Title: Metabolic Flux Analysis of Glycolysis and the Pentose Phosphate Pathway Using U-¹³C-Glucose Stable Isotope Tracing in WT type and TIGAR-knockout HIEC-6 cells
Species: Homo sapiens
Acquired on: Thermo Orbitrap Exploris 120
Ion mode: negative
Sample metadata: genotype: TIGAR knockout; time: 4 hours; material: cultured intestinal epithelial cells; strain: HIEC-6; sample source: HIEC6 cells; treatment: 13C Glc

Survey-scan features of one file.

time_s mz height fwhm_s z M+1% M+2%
201 121.0295 1.8e5 3 - - -
202 85.0043 3.2e5 1 - - -
202 123.0484 2.2e5 1 - - -
203 285.0015 1.6e6 2 1 14 3
203 278.9814 4.0e5 2 - - -
203 248.9803 2.2e5 2 - - -
203 80.9168 2.0e5 7 - - -
203 78.9189 1.9e5 6 - - -
203 92.0345 1.6e6 3 - - -
203 379.1456 1.3e6 1 - - -
203 373.1255 6.8e5 1 - - -
203 105.0378 3.6e5 2 - - -
203 94.9249 2.5e5 2 - - -
203 177.9594 1.8e5 1 - - -
203 92.9280 8.3e5 1 - - -
203 74.0239 7.0e5 2 - - -
203 132.9002 6.8e5 1 - - -
203 174.8291 5.9e5 2 - - -
203 118.0412 5.2e5 2 - - -
203 211.9292 4.0e5 5 - - -
203 187.8848 2.6e5 1 - - -
203 89.0429 2.6e5 2 - - -
203 308.9376 2.5e5 1 - - -
203 71.0139 1.9e5 2 - - -
203 287.9379 1.7e5 1 - - -
203 310.9347 1.7e5 1 - - -
203 210.9314 1.7e5 5 - - -
203 257.8191 5.0e5 1 - - -
204 153.8686 1.1e6 1 - - -
204 138.8901 8.6e5 1 - - -
204 155.8657 6.0e5 1 - - -
204 201.8020 4.1e5 1 - - -
204 268.8010 3.3e5 1 - - -
204 193.8157 2.3e5 1 - - -
204 217.8540 2.2e5 1 - - -
204 128.8714 2.0e5 1 - - -
204 271.0926 1.8e5 2 - - -
204 138.8959 1.7e5 1 - - -
204 289.0500 1.6e6 1 - - -
204 94.9251 1.5e6 1 - - -
204 128.8922 1.5e6 2 - - -
204 170.8294 1.2e6 1 - - -
204 373.1254 1.2e6 1 - - -
204 216.8538 9.9e5 1 - - -
204 144.8697 4.9e5 1 - - -
204 258.1095 4.7e5 1 - - -
204 240.0514 4.6e5 1 - - -
204 283.0298 4.3e5 2 - - -
204 182.8616 3.0e5 1 - - -
204 178.8588 3.0e5 1 - - -
204 182.8565 2.7e5 1 - - -
204 345.9330 2.5e5 2 - - -
204 118.8998 2.0e5 1 - - -
204 372.1290 1.9e5 3 - - -
204 225.0542 1.6e5 2 - - -
204 110.0248 1.6e5 2 - - -
204 606.8848 1.6e5 2 - - -
204 195.0437 6.4e5 6 - - -
204 222.0466 5.1e5 2 - - -
204 185.0762 4.7e5 3 - - -
204 838.0054 4.3e5 1 - - -
204 378.1491 4.3e5 3 - - -
204 167.0657 1.8e5 3 - - -
204 183.0662 2.1e5 2 - - -
204 464.9866 1.6e5 1 - - -
205 694.0012 2.0e5 3 - - -
205 837.3396 2.6e5 5 - - -
206 92.9280 1.0e6 2 - - -
206 693.3352 2.1e5 5 - - -
206 944.0119 1.8e5 3 2 71 -
206 840.6689 1.6e5 2 - - -
206 132.8678 4.5e5 3 - - -
206 193.9791 3.1e5 6 - - -
206 872.0096 1.7e5 3 - - -
207 142.9729 5.1e5 9 - - -
207 227.9606 2.7e5 4 - - -
207 462.9892 1.9e5 3 - - -
207 178.8588 3.5e5 2 - - -
207 101.9242 1.8e5 5 - - -
207 840.0026 2.4e5 8 - - -
207 82.0298 1.7e5 4 - - -
207 218.1034 1.7e5 5 - - -
208 100.9259 5.8e5 7 - - -
208 130.0874 4.6e5 4 - - -
208 84.0455 2.2e5 3 - - -
208 78.9590 6.6e5 5 - - -
208 97.9313 2.6e5 7 - - -
208 838.6720 2.1e5 8 3 151 -
208 163.8352 2.0e5 11 - - -
208 176.8591 1.9e5 5 - - -
208 696.6638 1.8e5 5 - - -
208 92.9280 1.6e6 1 - - -
208 116.9286 1.5e6 1 - - -
208 836.0088 2.9e5 4 - - -
208 136.8630 1.6e5 2 - - -
209 96.9696 6.4e5 5 - - -
209 198.9542 3.4e5 3 - - -
209 70.9461 3.2e5 10 - - -
209 132.8679 7.4e5 6 - - -
209 839.3370 2.8e5 2 - - -
209 72.9431 2.5e5 9 - - -
209 136.8631 1.9e5 2 - - -
209 180.8595 7.4e5 4 - - -
209 943.5129 2.2e5 1 - - -
210 160.8420 1.4e6 5 - - -
210 78.9590 9.7e5 5 - - -
210 80.9652 3.2e5 3 - - -
210 223.0571 2.6e5 2 - - -
210 176.8591 2.3e5 2 - - -
210 89.0244 5.9e5 8 - - -
210 217.0830 2.1e5 3 - - -
210 144.9700 1.9e5 6 - - -
210 838.5059 1.8e5 2 - - -
210 84.9512 1.7e5 7 - - -
210 140.9759 4.8e5 9 - - -
210 329.4827 1.7e5 4 - - -
210 198.9543 5.7e5 4 - - -
210 319.0066 3.3e5 4 - - -
211 128.8922 1.5e6 3 - - -
211 144.8697 4.1e5 6 - - -
211 327.0237 3.9e5 5 - - -
211 288.0536 3.3e5 5 - - -
211 384.9714 2.6e5 10 - - -
211 258.9211 1.7e5 5 - - -
211 275.9353 1.7e5 3 - - -
211 96.9696 1.1e6 4 - - -
211 174.8609 5.8e5 7 - - -
211 179.8601 4.4e5 6 - - -
211 156.9446 1.8e5 6 - - -
211 180.8596 1.0e6 4 - - -
211 283.0298 3.8e5 4 - - -
211 324.0302 2.7e5 4 - - -
211 164.0718 2.5e5 10 - - -
211 179.8571 2.4e5 6 - - -
211 310.9979 2.0e5 2 - - -
211 166.9838 1.7e5 7 - - -
212 82.9541 5.4e5 7 - - -
212 116.0353 4.8e5 3 - - -
212 238.9129 3.4e5 4 - - -
212 117.9287 3.3e5 7 - - -
212 148.0526 3.3e5 2 - - -
212 129.8930 2.4e5 3 - - -
212 325.0266 1.1e6 5 - - -
212 379.1455 7.9e5 6 - - -
212 276.9316 5.4e5 4 - - -
212 271.0395 3.2e5 3 - - -
212 130.8892 1.6e6 7 1 16 -
212 289.0499 1.1e6 6 - - -
212 130.0874 1.0e6 6 - - -
212 146.0459 8.7e5 3 - - -
212 114.9493 4.9e5 6 - - -
212 378.1492 2.8e5 4 - - -
212 148.8638 2.6e5 5 - - -
212 114.9199 1.8e5 6 - - -
212 170.8322 6.6e5 5 - - -
212 203.0822 4.9e5 3 - - -
212 155.9111 1.8e5 5 - - -
213 178.8588 8.2e5 5 - - -
213 302.0518 7.9e5 6 - - -
213 146.8668 5.7e5 6 - - -
213 195.9058 5.2e5 3 - - -
213 159.9393 4.9e5 5 - - -
213 182.8565 4.6e5 2 - - -
213 176.8592 2.8e5 4 - - -
213 320.0624 2.5e5 6 - - -
213 367.0273 2.0e5 4 - - -
213 172.8320 1.8e5 6 - - -
213 388.9751 1.8e5 2 - - -
213 197.8079 1.7e6 2 - - -
213 170.8293 1.6e6 6 - - -
213 177.8600 7.6e5 5 - - -
213 182.8616 5.3e5 5 - - -
213 160.9356 4.7e5 4 - - -
213 240.0514 4.4e5 6 - - -
213 208.8453 2.6e5 3 - - -
213 202.0743 2.4e5 5 - - -
213 180.8558 2.3e5 6 - - -
213 98.0247 2.2e5 8 - - -
213 176.8953 2.0e5 4 - - -
213 346.9317 2.0e5 5 - - -
213 232.9247 1.9e5 7 - - -
213 184.8586 1.9e5 5 - - -
213 111.0200 1.9e5 5 - - -
213 114.0561 1.6e5 5 - - -
213 201.0710 8.7e5 9 - - -
213 96.9221 5.2e5 4 - - -
213 231.8028 3.4e5 2 - - -
213 238.8015 2.6e5 2 - - -
213 174.8396 2.0e5 3 - - -
213 157.8627 2.0e5 4 - - -
213 192.9114 2.0e5 3 - - -
213 172.8267 1.8e5 4 - - -
213 235.7985 1.7e5 3 - - -
213 193.8156 1.6e5 3 - - -
213 217.8539 8.9e5 3 - - -
213 285.0015 8.8e5 3 - - -
213 112.9225 4.6e5 14 - - -
213 214.8593 4.1e5 2 - - -
213 266.8040 4.0e5 2 - - -
213 150.8867 3.2e5 2 - - -
213 152.8837 3.2e5 3 - - -
213 278.9814 2.6e5 3 - - -
213 218.8522 2.4e5 2 - - -
213 255.8222 2.3e5 1 - - -
213 286.7721 2.1e5 3 - - -
213 199.8510 2.1e5 4 - - -
213 157.9082 1.9e5 5 - - -
213 88.0404 1.9e5 8 - - -
213 272.7950 1.8e5 2 - - -
213 233.8030 1.6e5 2 - - -
214 138.8901 9.8e5 4 - - -
214 268.8010 5.4e5 2 - - -
214 270.7979 4.3e5 2 - - -
214 210.8424 3.9e5 2 - - -
214 219.8454 3.6e5 2 - - -
214 284.7748 2.7e5 2 - - -
214 257.8193 2.7e5 3 - - -
214 212.8394 2.2e5 3 - - -
214 272.8832 2.1e5 2 - - -
214 235.8000 2.0e5 1 - - -
214 283.2643 2.9e5 32 - - -
214 280.7849 2.8e5 2 - - -
214 232.7985 2.2e5 3 - - -
214 236.8043 1.8e5 2 - - -
214 118.0412 1.8e5 3 - - -
214 129.8706 1.7e5 8 - - -
214 174.8277 1.7e5 7 - - -
214 236.7994 6.4e5 2 - - -
214 172.8301 6.2e5 4 - - -
214 234.8023 5.8e5 2 - - -
214 233.7997 5.0e5 1 - - -
214 234.7987 4.6e5 2 - - -
214 230.8011 4.4e5 2 - - -
214 232.8017 4.1e5 1 - - -
214 294.7086 3.7e5 1 - - -
214 228.8037 3.5e5 2 - - -
214 292.7123 2.9e5 1 - - -
214 118.8998 2.7e5 4 - - -
214 296.7053 2.6e5 1 - - -
214 238.7965 2.1e5 2 - - -
214 348.9325 2.0e5 5 - - -
214 290.7156 1.8e5 2 - - -
214 295.7070 1.7e5 2 - - -
214 155.8656 1.3e6 2 - - -
214 170.8332 9.1e5 4 - - -
214 163.8441 5.9e5 8 - - -
214 154.8688 3.1e5 2 - - -
214 210.9314 3.0e5 7 - - -
214 174.8290 2.8e5 5 - - -
214 156.9123 2.7e5 8 - - -
214 293.7103 2.1e5 2 - - -
215 153.8686 1.7e6 3 - - -
215 92.0345 1.6e6 7 - - -
215 234.8198 7.3e5 2 - - -
215 89.0244 6.9e5 5 - - -
215 134.0473 2.4e5 22 - - -
215 156.8658 1.7e5 2 - - -
215 197.8079 1.7e6 2 - - -
215 108.9020 4.2e5 1 - - -
215 236.8170 2.2e5 2 - - -
215 281.2486 1.9e5 7 - - -
215 114.9207 1.9e5 9 - - -
215 146.0459 5.6e5 2 - - -
215 201.8020 2.6e5 4 - - -
216 141.0169 1.1e6 2 - - -
216 130.0874 8.8e5 5 - - -
216 189.8614 3.1e5 2 - - -
216 187.8848 2.0e5 2 - - -
216 213.9263 1.9e5 6 - - -
216 316.7228 1.7e5 2 - - -
216 92.9280 1.1e6 1 - - -
216 110.8990 5.5e5 1 - - -
216 168.8362 5.1e5 1 - - -
216 211.9292 4.7e5 7 - - -
216 144.8664 2.7e5 1 - - -
216 190.8592 2.3e5 1 - - -
216 108.9020 9.2e5 1 - - -
216 148.0526 2.7e5 3 - - -
216 278.9814 1.9e5 1 - - -
216 378.1492 1.7e6 1 - - -
216 158.9391 1.5e6 2 - - -
216 372.1290 1.1e6 1 - - -
216 367.1053 6.4e5 1 - - -
216 378.1422 6.4e5 1 - - -
216 98.9491 3.4e5 4 - - -
216 114.9493 2.5e5 1 - - -
216 372.1221 1.9e5 1 - - -
217 179.0561 5.8e5 6 - - -
217 395.1054 5.5e5 1 - - -
217 85.0043 4.1e5 6 - - -
217 116.9725 3.9e5 2 - - -
217 389.0853 3.2e5 1 - - -
217 112.9856 3.2e5 3 - - -
217 75.0088 2.5e5 1 - - -
217 313.1044 2.1e5 1 - - -
217 316.1214 2.0e5 1 - - -
217 413.1160 1.8e5 1 - - -
217 83.0251 1.7e5 4 - - -
217 89.0244 1.6e6 6 1 3 7
217 317.1178 7.5e5 1 - - -
217 311.0977 2.2e5 1 - - -
217 286.1039 1.8e5 1 - - -
217 149.0551 4.3e5 1 - - -
217 158.9889 4.1e5 1 - - -
217 269.0794 2.3e5 5 - - -
217 183.0606 1.8e5 4 - - -
218 76.0395 3.0e5 2 - - -
218 132.9464 9.5e5 3 - - -
218 85.0295 4.3e5 2 - - -
218 103.0222 1.9e5 2 - - -
218 662.7666 1.7e5 10 1 17 84
219 123.0484 1.1e6 2 - - -
219 167.0657 8.2e5 5 - - -
219 149.0551 5.2e5 4 - - -
219 90.0188 4.0e5 5 - - -
219 105.0378 1.6e6 5 - - -
219 113.0244 8.1e5 3 1 7 6
219 71.0139 8.0e5 5 1 6 11
219 76.0396 4.2e5 3 - - -
219 136.0518 3.9e5 5 - - -
219 131.0445 1.7e5 5 - - -
219 130.0874 5.6e5 1 - - -
219 100.0306 3.6e5 5 - - -
219 119.0350 2.7e5 6 - - -
219 85.0295 5.0e5 3 1 11 58
219 161.0455 2.3e5 5 - - -
219 73.0295 2.2e5 12 - - -
219 172.0009 1.9e5 4 - - -
220 158.9890 1.1e6 2 - - -
220 113.0245 7.7e5 2 1 8 -
220 101.0244 4.2e5 5 1 9 60
220 158.9974 3.1e5 5 - - -
222 185.0763 9.5e5 2 - - -
222 191.9838 4.8e5 8 - - -
222 134.9434 3.2e5 10 - - -
222 74.0241 1.0e6 1 - - -
222 431.9275 9.8e5 6 1 8 -
222 230.9234 2.0e5 8 - - -
223 157.9942 1.4e6 3 1 20 11
223 333.9507 8.2e5 7 - - -
223 882.7649 5.2e5 6 1 22 -
223 426.8774 4.6e5 8 1 11 63
223 688.8089 4.3e5 7 1 17 24
223 940.8064 3.7e5 3 1 21 67
223 430.9297 3.3e5 4 - - -
223 524.8544 3.2e5 7 - - -
223 622.8314 2.9e5 7 - - -
223 650.8717 2.6e5 3 - - -
223 720.8085 2.5e5 7 1 22 -
223 744.8529 1.6e6 3 1 19 47
223 132.9464 1.1e6 5 - - -
223 842.8297 8.9e5 3 1 18 56
223 686.8110 7.8e5 7 - - -
223 784.7881 7.4e5 7 1 26 64
223 328.9005 6.9e5 7 1 8 45
223 332.9529 4.8e5 5 1 12 35
223 528.9068 3.9e5 4 - - -
223 980.7416 3.5e5 4 1 25 76
223 310.9344 3.4e5 5 1 12 30
223 408.9113 3.2e5 5 - - -
223 201.0710 3.1e5 4 - - -
223 506.8883 2.9e5 5 1 11 34
223 748.8491 2.2e5 3 - - -
223 356.9411 2.0e5 4 - - -
223 454.9175 1.9e5 4 - - -
223 818.7856 1.6e5 7 1 27 99
223 128.0353 9.0e5 11 - - -
223 728.8790 3.2e5 5 1 22 55
223 826.8562 2.3e5 3 1 23 35
223 624.8289 2.0e5 8 - - -
223 552.8943 1.8e5 3 1 29 -
223 526.8519 1.8e5 8 - - -
223 142.9752 1.6e5 5 - - -
223 529.9045 8.4e5 5 1 19 25
223 588.8340 5.5e5 8 1 19 53
223 89.0244 4.9e5 2 - - -
223 884.7633 3.5e5 6 - - -
224 434.9479 1.1e6 5 - - -
224 238.9939 8.9e5 5 1 8 -
224 532.9249 5.6e5 4 - - -
224 630.9019 5.4e5 5 1 20 37
224 436.9457 2.5e5 4 - - -
224 604.8654 1.9e5 7 1 22 16
224 534.9226 1.7e5 5 - - -
224 336.9710 1.4e6 6 1 11 16
225 768.8140 1.8e5 7 1 22 60
225 670.8372 1.7e5 8 - - -
225 215.0335 1.1e6 2 1 2 6
225 118.0510 1.9e5 2 - - -
225 320.9970 1.8e5 2 - - -
225 89.0244 5.9e5 1 1 4 -
225 119.0170 5.2e5 2 1 5 -
225 195.0436 1.8e5 5 - - -
226 221.0307 9.5e5 2 1 5 5
226 208.1190 4.8e5 2 1 6 -
226 98.9490 2.6e5 1 - - -
226 298.1297 2.1e5 5 - - -
226 187.0919 1.8e5 2 - - -
227 116.9286 1.7e6 2 - - -
227 98.9491 4.2e5 2 - - -
